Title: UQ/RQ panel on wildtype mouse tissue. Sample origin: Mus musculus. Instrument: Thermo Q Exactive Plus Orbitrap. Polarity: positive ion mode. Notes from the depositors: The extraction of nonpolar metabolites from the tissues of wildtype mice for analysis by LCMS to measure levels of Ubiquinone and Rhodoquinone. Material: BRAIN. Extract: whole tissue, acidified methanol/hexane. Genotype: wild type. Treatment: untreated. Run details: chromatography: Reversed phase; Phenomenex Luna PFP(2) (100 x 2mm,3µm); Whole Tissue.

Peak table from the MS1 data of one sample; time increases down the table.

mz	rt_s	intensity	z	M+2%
749.756	629	2.3e4	-	-
757.589	629	4.0e4	-	-
818.573	629	4.3e4	-	-
872.476	629	2.2e4	-	-
906.612	630	2.7e4	-	-
835.598	630	3.2e4	-	-
831.557	630	2.5e4	-	-
721.581	630	3.1e4	-	-
941.480	630	2.4e4	-	-
762.484	630	8.9e4	-	-
814.698	630	6.5e4	-	-
891.474	630	2.7e4	-	-
803.590	630	3.7e4	-	-
898.484	630	2.4e4	-	-
766.827	630	2.3e4	-	-
866.456	631	4.1e4	-	-
841.554	631	2.7e4	-	-
844.515	631	2.4e4	-	-
820.457	631	2.3e4	-	-
870.456	631	2.3e4	1	73
820.592	631	3.6e4	-	-
890.473	631	3.4e4	-	-
800.526	631	2.7e4	-	-
867.460	632	2.3e4	-	-
835.520	632	3.1e4	-	-
801.681	632	4.0e4	-	-
855.581	632	3.4e4	-	-
907.518	632	3.2e4	-	-
831.562	632	2.6e4	-	-
803.573	633	3.0e4	-	-
811.599	633	2.4e4	-	-
890.465	633	3.6e4	-	-
844.517	633	2.3e4	-	-
721.581	633	2.7e4	-	-
818.545	633	4.8e4	-	-
803.436	633	3.1e4	-	-
824.453	633	3.0e4	-	-
819.563	633	2.3e4	-	-
821.606	633	2.2e4	-	-
928.756	634	3.2e4	-	-
802.431	634	5.5e4	-	-
907.507	634	3.3e4	-	-
862.548	634	2.5e4	-	-
850.475	634	3.4e4	-	-
800.526	634	3.0e4	-	-
831.560	634	2.7e4	-	-
890.650	634	4.4e4	-	-
850.467	634	3.6e4	-	-
857.523	635	4.4e4	-	-
822.614	635	4.8e4	-	-
889.571	635	2.7e4	-	-
866.459	635	2.9e4	-	-
798.597	635	7.3e4	-	-
774.837	635	3.4e4	-	-
900.555	635	2.5e4	-	-
862.552	636	2.9e4	-	-
906.604	636	3.7e4	-	-
907.512	636	3.0e4	-	-
762.482	637	7.6e4	-	-
811.604	637	3.5e4	-	-
855.579	637	3.3e4	-	-
850.477	637	3.2e4	-	-
762.609	637	6.7e4	-	-
841.551	637	3.2e4	-	-
866.448	637	2.7e4	1	-
900.550	637	2.4e4	-	-
762.503	637	7.0e4	-	-
835.519	637	3.0e4	-	-
892.644	637	2.7e4	-	-
910.543	637	2.2e4	-	-
802.453	638	3.9e4	-	-
907.519	638	3.1e4	-	-
820.596	638	4.3e4	1	-
862.541	638	3.3e4	-	-
889.586	638	2.9e4	-	-
870.456	638	2.4e4	-	-
877.571	638	4.4e4	-	-
842.580	638	5.2e4	-	-
855.563	638	3.0e4	-	-
762.503	639	7.2e4	-	-
759.634	639	4.3e4	-	-
908.519	639	2.5e4	-	-
802.429	639	4.1e4	-	-
841.575	639	3.5e4	-	-
763.616	639	3.1e4	-	-
850.472	640	3.7e4	1	-
857.519	640	3.7e4	-	-
803.589	640	4.4e4	-	-
801.679	640	2.5e4	-	-
877.573	640	3.6e4	1	-
906.611	640	2.8e4	-	-
890.631	640	2.7e4	-	-
762.483	641	7.9e4	-	-
798.595	641	7.0e4	-	-
855.582	641	3.2e4	-	-
785.577	641	5.5e4	-	-
786.488	641	8.7e4	-	-
821.603	641	2.2e4	-	-
818.563	641	4.6e4	1	-
870.456	641	2.4e4	-	-
